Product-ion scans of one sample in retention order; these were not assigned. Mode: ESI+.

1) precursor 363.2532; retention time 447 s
99.042=29
149.036=24
233.130=3
247.034=100
258.951=2
265.056=23
273.975=2
275.115=7
276.003=3
303.095=8
318.986=4
345.167=22
346.121=13
354.347=2

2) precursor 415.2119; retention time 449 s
91.077=3
119.032=100
127.006=8
133.025=9
227.056=3
247.105=4
259.084=2
277.118=15
279.032=7
295.018=34
315.098=3
354.959=2
357.028=2
397.101=17

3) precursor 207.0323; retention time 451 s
109.003=4
119.151=6
129.071=7
136.969=4
147.046=11
149.090=12
151.119=5
161.137=8
165.121=17
189.075=100
193.077=6
201.015=4
203.032=7
204.068=13

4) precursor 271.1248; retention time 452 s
137.842=2
154.974=4
168.007=68
171.117=2
181.986=3
187.038=3
196.014=3
211.110=4
231.870=2
231.921=9
238.287=2
253.159=7
254.946=2
271.125=100

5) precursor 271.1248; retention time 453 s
97.016=6
123.005=10
133.090=9
159.083=7
187.084=9
191.203=13
198.996=12
207.890=10
211.073=31
213.264=8
215.249=29
229.110=9
253.064=100
254.216=13

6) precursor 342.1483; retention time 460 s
104.999=12
221.037=3
221.966=5
282.118=2
324.108=13
325.067=100

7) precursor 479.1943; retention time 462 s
369.134=17
423.124=100
424.139=3
449.156=6
461.078=3

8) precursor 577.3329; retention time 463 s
184.980=5
265.261=4
415.256=70
416.356=14
517.185=6
518.069=3
519.240=4
532.477=3
533.375=6
541.096=4
559.238=22
560.306=100
561.201=7
568.820=4

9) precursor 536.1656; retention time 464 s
147.066=4
149.045=66
167.055=10
184.073=5
221.084=12
223.064=9
239.095=4
281.051=86
299.061=100
326.966=7
341.017=11
344.976=25
359.028=14
415.036=43

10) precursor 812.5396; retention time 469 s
207.919=67
463.813=7
528.330=11
530.466=7
594.121=7
605.676=100
627.640=55
645.496=7
670.650=11
714.584=64
724.690=10
725.549=95
756.266=10
794.369=26

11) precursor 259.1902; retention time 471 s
105.118=17
129.032=29
147.030=67
149.173=6
175.177=8
199.149=9
203.119=8
213.195=17
218.074=10
227.182=26
229.234=7
231.180=10
241.173=100
242.114=37

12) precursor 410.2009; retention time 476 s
99.045=58
101.060=46
105.034=100
110.107=34
120.063=35
157.831=29
164.089=28
171.929=31
193.053=45
242.123=29
327.076=41
393.813=33

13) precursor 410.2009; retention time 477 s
99.057=27
117.093=28
219.091=58
236.102=46
294.114=21
350.120=22
351.205=40
352.099=100
366.291=29
375.189=29
378.252=22
391.704=83
392.375=78
393.268=69

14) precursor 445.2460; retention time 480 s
298.098=14
309.262=33
360.104=49
382.041=21
386.000=14
387.068=15
399.118=15
401.099=16
413.256=26
427.355=100
428.270=37
429.216=88
430.523=20
436.530=30

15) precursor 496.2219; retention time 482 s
311.273=28
370.199=16
411.005=3
431.233=4
433.189=4
434.069=4
439.183=28
440.226=100
452.188=6
460.172=5
466.130=5
478.432=49
479.323=44
487.211=9

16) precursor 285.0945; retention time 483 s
187.100=10
203.028=12
223.010=19
225.251=14
229.268=11
239.182=60
241.157=14
242.297=15
243.247=9
249.302=13
257.269=11
267.190=100
268.086=34
269.079=31

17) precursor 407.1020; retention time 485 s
239.102=2
351.006=100
352.113=2
389.161=3

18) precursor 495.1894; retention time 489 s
313.107=2
369.149=13
439.098=100
465.202=3

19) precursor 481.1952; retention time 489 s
111.021=7
163.051=7
181.026=14
182.029=6
183.030=6
313.119=7
314.123=14
315.125=22
369.182=14
370.186=17
371.188=65
424.136=24
425.139=70
481.201=100

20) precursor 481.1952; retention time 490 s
369.183=4
370.167=17
371.250=14
423.055=22
424.093=100
425.105=76
462.565=3
463.438=11
464.151=99

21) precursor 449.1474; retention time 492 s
166.898=5
209.198=6
256.889=6
260.993=20
264.094=6
284.709=6
298.324=6
337.023=57
344.729=5
392.111=11
393.083=100
407.303=6
445.105=6
449.143=17

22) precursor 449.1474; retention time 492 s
389.089=2
389.984=4
391.123=2
392.261=5
393.031=100
404.901=4
431.228=12
432.261=7

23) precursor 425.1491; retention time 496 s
251.104=7
253.072=7
267.292=13
305.142=12
351.121=19
353.136=11
355.295=8
365.119=40
367.344=21
379.206=11
381.226=18
389.089=17
407.200=100
408.234=53

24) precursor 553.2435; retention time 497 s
206.048=4
311.242=7
463.180=3
465.473=2
477.428=2
489.959=2
493.190=3
495.189=100
496.183=2
509.017=5
510.040=2
517.714=2
535.179=35
536.044=8

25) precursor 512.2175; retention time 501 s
104.107=46
126.103=4
166.939=3
184.073=100
265.091=3
276.865=3
377.876=3
407.088=4
421.386=3
422.328=4
454.741=3
458.562=4
494.322=10

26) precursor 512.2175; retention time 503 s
183.996=16
260.909=4
365.186=4
427.130=5
428.179=4
452.203=4
453.170=6
466.328=5
467.753=10
480.358=6
481.185=5
494.352=100
495.242=70
503.877=5

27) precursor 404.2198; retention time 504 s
243.142=25
248.006=18
272.219=30
281.093=24
318.021=22
331.261=20
343.979=57
344.922=16
359.412=19
360.129=31
363.086=20
373.446=29
386.090=100
387.064=51

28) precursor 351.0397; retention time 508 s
175.052=15
177.073=59
221.120=17
267.275=17
277.085=14
288.906=13
290.194=12
291.059=32
305.126=14
307.100=29
315.076=15
319.223=36
333.282=100
342.112=17

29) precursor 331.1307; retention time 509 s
174.924=77
176.911=11
180.982=12
202.973=10
230.984=59
252.974=100
254.899=59
271.140=20
275.060=99
285.113=10
287.120=12
295.098=12
303.046=13
313.027=70

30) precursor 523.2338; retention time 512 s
175.094=6
251.094=6
337.248=14
338.283=56
385.262=7
463.109=65
464.145=8
465.256=57
479.174=18
487.184=5
492.775=12
505.117=100
506.025=14
514.557=5

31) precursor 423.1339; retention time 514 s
179.072=11
211.173=12
283.070=11
313.081=100
314.036=13
363.072=21
364.151=9
367.110=13
378.965=16
391.258=11
400.946=9
405.230=90
406.195=12
414.862=16

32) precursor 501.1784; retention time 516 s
225.280=1
425.104=2
427.261=2
435.385=1
436.834=1
440.243=2
441.236=1
457.223=1
465.109=2
471.127=1
483.292=10
484.366=7
491.940=2
501.184=100

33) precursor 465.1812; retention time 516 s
117.010=15
147.021=6
175.016=10
181.026=11
275.068=7
313.120=6
321.029=11
331.131=100
353.044=7
369.183=12
377.091=36
387.193=20
409.108=13
433.154=42

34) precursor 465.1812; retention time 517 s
331.187=5
377.051=2
387.141=64
408.104=10
409.087=62
433.133=100
447.137=5
448.153=3

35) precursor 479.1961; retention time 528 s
313.200=3
369.150=20
370.312=2
423.153=100
424.181=9

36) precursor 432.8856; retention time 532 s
208.990=6
210.907=9
318.849=10
320.880=100
322.878=75
377.064=13
387.189=17
388.193=8
414.245=3
415.218=5

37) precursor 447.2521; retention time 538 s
141.061=77
149.100=9
288.218=9
289.133=98
307.209=27
311.225=74
353.252=50
387.166=18
389.313=8
391.100=100
429.130=37
430.084=28
431.015=20
438.216=8

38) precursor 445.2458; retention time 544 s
309.054=13
325.396=7
340.961=8
359.927=12
362.939=7
385.286=19
386.161=9
389.184=7
399.077=8
422.272=7
427.122=49
428.276=18
429.075=100
436.843=24

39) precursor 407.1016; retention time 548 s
277.175=12
329.187=9
347.028=33
349.190=13
351.024=100
363.069=16
366.018=17
370.991=12
372.122=29
375.041=18
388.399=21
389.186=94
390.157=14
398.287=16

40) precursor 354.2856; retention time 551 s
103.067=100
175.031=96
336.271=10
337.218=53

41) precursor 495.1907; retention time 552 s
195.054=2
369.153=13
439.118=100
477.101=4
478.108=3

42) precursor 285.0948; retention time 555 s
134.892=14
222.992=8
224.967=25
226.054=10
228.065=25
229.181=12
241.084=37
243.129=10
243.834=11
252.090=12
257.181=27
267.151=100
268.111=8
268.985=12

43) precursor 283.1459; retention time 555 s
227.083=25
283.146=100

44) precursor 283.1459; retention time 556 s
133.035=6
177.156=18
199.101=10
223.135=8
227.051=96
233.100=6
237.193=9
241.164=12
247.218=23
251.156=9
255.160=8
265.236=100
266.293=15
267.009=5

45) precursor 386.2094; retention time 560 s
288.108=7
298.049=5
299.333=5
322.928=11
325.995=5
327.239=6
327.979=8
341.413=5
342.094=6
342.977=5
354.228=12
356.072=6
368.213=30
369.148=100

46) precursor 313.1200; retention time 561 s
83.031=35
91.060=5
105.092=6
129.060=7
174.985=23
193.067=31
205.029=30
207.122=4
227.074=7
239.194=10
253.150=7
257.038=100
271.191=5
295.231=22

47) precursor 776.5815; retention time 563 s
273.868=33
566.267=23
567.364=16
591.684=61
647.543=22
650.158=18
690.721=16
693.800=17
705.161=26
717.959=25
732.886=37
758.501=100
759.688=36
767.328=51

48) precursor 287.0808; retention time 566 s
161.140=2
171.189=10
177.019=100
186.990=2
213.039=2
224.989=3
227.141=6
228.919=3
231.078=4
241.125=4
243.079=3
259.211=6
269.109=39
270.152=9

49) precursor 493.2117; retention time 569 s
313.162=2
369.124=29
433.238=3
437.132=100
438.112=3
448.962=3
475.239=6
484.900=3

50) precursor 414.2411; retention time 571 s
269.218=3
270.322=3
301.178=3
313.090=6
314.285=4
337.231=3
353.908=4
354.933=2
367.980=3
369.123=100
384.046=2
396.218=20
397.296=7
405.387=3

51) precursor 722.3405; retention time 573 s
184.023=11
212.112=17
259.115=9
431.257=9
537.420=14
611.874=12
654.825=38
662.021=100
662.960=14
670.902=68
676.157=23
677.684=13
704.163=46
705.378=61

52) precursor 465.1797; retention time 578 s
331.140=4
377.150=3
387.142=67
409.089=26
433.091=100
433.781=3
447.303=3

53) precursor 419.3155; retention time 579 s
71.059=4
127.062=53
148.984=16
275.014=100
293.138=44
297.214=5
359.003=11
359.917=8
375.052=9
376.001=3
383.162=3
401.180=22
402.156=10
410.797=4

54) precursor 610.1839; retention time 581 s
128.107=8
149.045=49
167.055=12
221.084=56
225.043=7
239.095=24
266.998=17
281.051=32
285.009=100
299.061=35
344.978=12
355.070=83
400.984=26
418.995=14

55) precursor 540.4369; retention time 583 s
201.061=12
313.154=35
331.231=60
419.458=15
453.170=9
479.293=18
480.248=8
495.224=38
505.439=13
507.199=14
510.391=8
522.370=51
523.235=100
524.180=13

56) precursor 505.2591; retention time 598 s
417.237=16
443.101=20
445.090=31
447.200=100
448.022=16
449.117=39
461.032=28
469.250=29
486.269=16
487.107=100
487.835=35
488.574=33
496.464=37
497.435=16

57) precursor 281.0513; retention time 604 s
95.086=1
251.003=1
265.020=13
266.999=2
281.051=100

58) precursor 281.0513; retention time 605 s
73.931=4
191.016=4
205.131=3
207.098=4
211.016=3
222.996=6
225.001=8
235.087=5
237.172=5
245.182=11
253.033=4
263.089=30
264.286=6
281.055=100

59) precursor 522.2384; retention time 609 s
201.168=3
263.169=3
337.264=61
417.296=7
449.094=49
461.821=2
463.051=3
466.255=6
477.840=3
503.268=3
504.290=100
505.170=33
505.802=4
513.444=2

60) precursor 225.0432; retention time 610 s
104.997=83
113.047=4
121.044=4
123.052=5
137.086=4
151.118=10
153.132=4
155.163=4
165.112=4
179.138=20
189.154=5
197.153=5
207.078=72
208.972=100

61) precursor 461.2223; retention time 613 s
109.041=3
147.117=1
163.112=2
165.031=15
175.088=2
219.175=2
241.062=5
297.125=9
349.061=2
353.188=69
405.158=24
461.222=100

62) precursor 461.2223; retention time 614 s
219.161=3
297.113=3
307.238=2
325.288=2
353.124=59
354.221=3
401.175=4
405.113=100
406.200=4
417.158=3
425.092=3
443.129=13
444.204=3
461.218=84

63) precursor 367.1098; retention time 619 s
104.107=24
105.034=18
106.927=5
135.039=5
182.036=5
184.073=100
186.173=5
200.798=5
244.002=5
247.113=14
256.723=6
323.269=11
331.266=6
349.255=6

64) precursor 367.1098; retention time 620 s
104.134=8
175.116=8
199.088=6
247.087=7
293.128=8
307.139=19
307.936=8
309.024=100
323.177=6
331.285=9
340.046=44
348.417=13
349.173=84
350.233=10

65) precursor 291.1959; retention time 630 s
161.025=3
201.077=4
203.031=13
217.167=2
221.070=2
231.115=3
235.077=19
249.156=100
250.131=2
259.095=24
273.123=8

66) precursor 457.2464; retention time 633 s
271.182=16
325.075=14
339.318=16
343.220=23
396.914=87
399.208=63
401.201=24
413.044=25
416.180=23
421.358=16
425.239=19
439.273=100
440.294=44
448.864=33

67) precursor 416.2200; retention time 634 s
279.150=4
280.169=3
297.316=3
327.302=4
339.983=3
353.065=3
356.072=3
357.132=3
358.250=4
371.221=4
374.230=4
375.194=7
398.347=21
399.229=100

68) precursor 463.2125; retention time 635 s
128.953=6
147.116=5
177.030=4
216.142=3
235.053=3
262.998=3
275.008=38
278.842=3
351.040=33
353.187=4
354.189=7
355.193=14
407.102=100
424.175=3

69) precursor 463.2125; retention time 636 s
353.109=3
354.365=3
355.170=6
402.969=5
405.137=3
407.179=100
408.074=2
418.960=4
427.312=3
432.834=2
445.123=18
446.108=9
454.169=5
454.989=3

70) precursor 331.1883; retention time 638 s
121.122=17
175.035=26
203.121=20
209.053=18
210.113=15
211.078=40
253.001=81
254.917=74
271.207=54
274.993=19
285.256=24
299.171=19
313.169=100
314.240=30

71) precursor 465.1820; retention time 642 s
331.185=4
377.107=3
387.145=64
409.063=24
433.135=100
447.216=5
448.169=3

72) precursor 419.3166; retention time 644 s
71.087=6
85.036=11
127.098=41
148.949=10
275.068=100
293.089=42
359.182=5
360.054=4
361.279=3
375.101=8
376.008=3
401.233=19
402.274=9
410.839=12

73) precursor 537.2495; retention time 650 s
147.080=39
149.045=18
155.011=10
281.052=22
282.051=22
299.060=25
300.063=29
313.273=21
345.975=8
369.182=100
403.147=18
416.036=17
447.169=15
479.186=8

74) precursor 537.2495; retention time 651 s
282.016=2
313.273=17
369.218=2
403.227=11
477.695=2
479.174=100
504.082=8
519.396=6
520.137=26

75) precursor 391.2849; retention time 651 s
113.068=26
148.970=71
166.969=15
261.144=22
279.111=100
373.212=10

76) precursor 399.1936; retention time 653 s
198.998=10
255.148=4
299.117=81
343.092=100

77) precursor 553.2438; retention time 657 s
465.237=2
479.331=3
480.241=7
492.965=4
495.169=100
495.993=7
497.253=2
535.263=10
536.321=4

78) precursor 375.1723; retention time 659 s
263.047=45
319.109=100
375.172=54

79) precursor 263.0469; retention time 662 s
123.151=7
132.068=6
146.975=9
149.167=26
163.180=7
189.161=10
202.935=12
204.186=11
219.077=7
221.164=8
234.836=7
245.144=100
246.271=7
247.002=6

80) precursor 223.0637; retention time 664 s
105.034=61
107.049=3
117.070=4
145.065=28
195.082=1
195.117=2
205.101=24
205.195=2
207.032=23
209.011=16
223.063=100

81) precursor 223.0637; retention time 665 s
105.112=24
117.119=3
144.990=2
159.168=4
161.072=2
169.156=2
177.033=7
181.067=3
187.118=5
195.165=5
205.114=29
207.057=100

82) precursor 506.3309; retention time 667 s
263.047=4
263.063=4
294.975=4
319.097=4
340.423=5
375.161=16
376.177=36
377.178=58
380.226=4
432.237=32
433.241=100
463.058=4
487.347=5
489.303=71

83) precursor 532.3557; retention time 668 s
319.109=5
375.172=100
431.234=71
487.297=22
532.354=3

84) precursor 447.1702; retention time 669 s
141.170=33
154.993=10
211.021=12
289.170=48
307.212=26
311.183=100
327.217=8
334.974=29
343.002=7
369.215=32
391.073=91
429.159=38
430.441=24
431.111=21

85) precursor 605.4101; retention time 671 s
247.279=6
265.239=34
271.223=6
289.227=9
317.040=7
363.286=31
509.393=7
531.456=9
545.289=10
546.374=24
547.354=100
549.199=10
587.250=32
588.220=6

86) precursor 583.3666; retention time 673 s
97.076=21
104.063=3
149.965=4
158.841=4
168.817=4
384.164=4
406.081=4
482.179=7
504.700=4
509.607=5
525.252=100
543.254=29
561.268=10

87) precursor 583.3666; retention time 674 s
445.446=9
451.824=6
480.185=6
481.291=8
495.347=5
496.294=7
509.481=9
515.511=7
525.242=100
527.273=6
533.050=5
560.990=7
565.379=33
566.312=5

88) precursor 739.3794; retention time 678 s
545.303=28
547.625=28
552.222=25
641.490=32
665.586=35
666.408=22
679.379=43
684.154=27
695.233=54
697.290=23
703.242=28
721.304=100
722.388=39
728.094=23

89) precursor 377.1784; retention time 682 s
263.046=7
264.050=24
265.052=32
319.109=3
320.113=35
321.115=100
377.178=75

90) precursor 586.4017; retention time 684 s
431.096=7
432.131=5
487.375=45
488.268=12
525.322=14
526.253=100
527.392=17
528.369=5
530.683=5
545.225=26
550.199=4
567.290=4
568.348=8
569.392=49

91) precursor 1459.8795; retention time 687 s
307.165=59
855.102=59
1109.649=93
1159.548=67
1234.594=76
1300.289=53
1386.908=66
1391.933=59
1394.710=100
1402.869=60
1431.017=62
1435.703=55
1440.576=83
1457.425=83

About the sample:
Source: Homo sapiens
Instrument: LTQ Orbitrap Velos
Study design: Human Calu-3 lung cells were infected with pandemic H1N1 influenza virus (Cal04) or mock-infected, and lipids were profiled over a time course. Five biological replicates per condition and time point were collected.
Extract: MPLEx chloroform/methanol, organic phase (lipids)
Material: cultured lung cells, lipid extract
Time: 36 h
Method: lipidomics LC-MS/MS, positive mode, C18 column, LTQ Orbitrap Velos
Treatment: mock infection
Strain: Calu-3
Title: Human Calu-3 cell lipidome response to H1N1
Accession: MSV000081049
